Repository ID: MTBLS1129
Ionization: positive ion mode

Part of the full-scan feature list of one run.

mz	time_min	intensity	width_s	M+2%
165.116	7.99	2.7e3	3	-
429.342	7.99	2.0e3	5	-
728.583	8.00	2.2e3	2	-
280.099	8.01	6.7e3	5	-
132.055	8.01	4.3e3	2	-
225.198	8.01	2.0e3	15	-
835.666	8.01	5.6e3	37	-
713.498	8.01	3.5e3	6	29
362.242	8.01	2.2e3	4	-
258.130	8.01	2.1e3	5	-
648.467	8.01	1.9e3	21	-
705.582	8.02	1.5e4	55	-
520.375	8.02	1.5e4	4	-
798.540	8.02	1.1e4	32	-
806.855	8.02	8.6e3	10	-
734.567	8.02	7.9e3	44	-
796.519	8.02	7.0e3	35	-
333.279	8.02	5.8e3	2	-
813.683	8.02	5.6e3	51	-
542.356	8.02	4.7e3	4	-
868.546	8.02	4.6e3	36	-
329.270	8.02	3.0e3	11	-
377.242	8.02	3.0e3	2	-
876.562	8.02	2.8e3	3	-
638.450	8.02	2.8e3	11	-
177.114	8.02	2.3e3	75	-
735.588	8.02	2.3e3	35	-
864.510	8.02	2.1e3	33	-
928.475	8.02	3.6e3	18	-
623.503	8.03	9.0e3	53	-
812.609	8.03	7.6e3	44	-
284.910	8.03	3.5e3	16	-
321.314	8.03	2.6e3	7	-
360.323	8.03	2.2e3	6	-
822.531	8.03	2.1e3	55	-
562.417	8.03	1.9e3	6	-
863.511	8.03	4.5e3	30	-
882.492	8.03	2.7e3	29	-
797.518	8.03	2.6e3	8	-
814.689	8.03	2.4e3	51	-
